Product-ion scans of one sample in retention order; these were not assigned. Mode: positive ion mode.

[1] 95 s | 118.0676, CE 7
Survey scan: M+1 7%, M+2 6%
118.068[100%]
103.092[1%]
103.053[9%]
101.020[1%]

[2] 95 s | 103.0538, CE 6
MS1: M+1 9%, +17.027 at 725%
103.092[10%]
103.054[100%]
102.990[1%]
102.126[3%]
102.091[30%]
102.016[3%]

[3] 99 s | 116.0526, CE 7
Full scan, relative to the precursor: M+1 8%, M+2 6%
116.117[2%]
116.091[1%]
116.053[100%]
115.054[4%]

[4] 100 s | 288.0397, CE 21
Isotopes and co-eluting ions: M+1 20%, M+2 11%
270.128[38%]
260.002[23%]
238.091[28%]
220.131[33%]
211.107[34%]
203.959[100%]
175.055[43%]
174.089[26%]
172.027[27%]
170.975[38%]
154.085[30%]
151.074[37%]
136.991[25%]
124.078[24%]

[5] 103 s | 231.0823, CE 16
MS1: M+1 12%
231.082[100%]
215.088[5%]
212.125[4%]
186.089[5%]
166.119[5%]
146.060[5%]
144.048[5%]
136.061[4%]
121.063[7%]
121.024[4%]
116.995[8%]
114.090[4%]
101.058[5%]
100.074[8%]

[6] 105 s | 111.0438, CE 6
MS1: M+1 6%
111.080[9%]
111.044[100%]
110.060[9%]

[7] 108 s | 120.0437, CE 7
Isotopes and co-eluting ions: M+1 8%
120.102[4%]
120.082[3%]
120.044[100%]

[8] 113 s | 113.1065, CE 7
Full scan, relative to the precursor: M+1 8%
113.149[1%]
113.106[100%]
113.059[8%]
112.074[8%]
112.047[4%]

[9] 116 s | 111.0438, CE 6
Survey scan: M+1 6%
111.172[1%]
111.080[17%]
111.044[100%]

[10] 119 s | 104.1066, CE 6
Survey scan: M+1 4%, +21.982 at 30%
104.106[100%]

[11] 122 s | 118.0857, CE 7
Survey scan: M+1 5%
118.145[1%]
118.086[100%]

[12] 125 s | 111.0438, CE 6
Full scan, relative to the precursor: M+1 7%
111.080[11%]
111.044[100%]
110.059[6%]

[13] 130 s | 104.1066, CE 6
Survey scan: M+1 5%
104.106[100%]
104.055[1%]

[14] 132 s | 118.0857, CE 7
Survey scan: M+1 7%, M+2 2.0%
118.086[100%]
115.052[1%]

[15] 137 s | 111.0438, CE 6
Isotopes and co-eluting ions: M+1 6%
111.136[1%]
111.080[13%]
111.044[100%]
110.059[10%]

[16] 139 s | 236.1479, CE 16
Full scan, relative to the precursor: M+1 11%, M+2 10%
236.148[100%]
220.095[4%]
191.082[3%]
179.083[5%]
177.032[4%]
175.037[6%]
165.119[5%]
160.132[4%]
145.099[4%]
140.061[5%]
131.071[4%]
121.089[4%]
119.083[4%]
102.091[6%]

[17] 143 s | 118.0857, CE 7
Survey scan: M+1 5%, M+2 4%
118.085[100%]
117.111[2%]
116.995[1%]

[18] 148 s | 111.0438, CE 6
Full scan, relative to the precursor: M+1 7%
111.080[10%]
111.044[100%]
111.006[1%]
110.059[3%]

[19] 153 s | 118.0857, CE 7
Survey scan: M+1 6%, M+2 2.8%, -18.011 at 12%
118.086[100%]
101.016[2%]

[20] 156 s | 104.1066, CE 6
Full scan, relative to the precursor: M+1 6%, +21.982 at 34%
104.106[100%]
104.057[4%]
103.099[1%]
103.052[5%]

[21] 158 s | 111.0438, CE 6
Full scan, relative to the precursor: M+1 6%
111.136[1%]
111.081[16%]
111.044[100%]
111.004[5%]
110.081[1%]

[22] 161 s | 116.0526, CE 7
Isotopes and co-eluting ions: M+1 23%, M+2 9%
116.054[100%]
101.025[6%]

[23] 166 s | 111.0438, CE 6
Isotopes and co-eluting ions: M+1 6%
111.081[13%]
111.044[100%]
110.067[1%]

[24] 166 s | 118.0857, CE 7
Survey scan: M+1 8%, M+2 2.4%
118.086[100%]
118.062[1%]
118.020[1%]
117.069[2%]

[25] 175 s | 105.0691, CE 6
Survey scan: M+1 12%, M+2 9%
105.069[100%]
103.053[5%]

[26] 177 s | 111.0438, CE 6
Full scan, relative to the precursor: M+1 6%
111.101[1%]
111.078[4%]
111.044[100%]

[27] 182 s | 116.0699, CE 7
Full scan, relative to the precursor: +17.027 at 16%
116.107[22%]
116.069[100%]
115.095[2%]
115.053[17%]

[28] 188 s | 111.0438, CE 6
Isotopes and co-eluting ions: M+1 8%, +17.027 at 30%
111.128[1%]
111.097[3%]
111.080[4%]
111.044[100%]
110.058[2%]

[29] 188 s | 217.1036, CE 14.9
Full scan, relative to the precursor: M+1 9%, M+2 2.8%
217.103[100%]
201.128[4%]
189.051[5%]
182.151[2%]
174.100[12%]
172.113[3%]
161.093[2%]
159.080[2%]
159.064[6%]
150.091[2%]
142.119[5%]
127.110[6%]
126.091[3%]
116.993[4%]

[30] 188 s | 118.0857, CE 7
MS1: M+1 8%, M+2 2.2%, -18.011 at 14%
118.085[100%]
100.112[1%]

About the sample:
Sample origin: Homo sapiens
Acquired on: Agilent 6550 QTOF
Run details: clinical group: unexplained infertility; method: RPLC positive mode; material: follicular fluid; sample source: Follicular fluid; fertility status: UI
Study: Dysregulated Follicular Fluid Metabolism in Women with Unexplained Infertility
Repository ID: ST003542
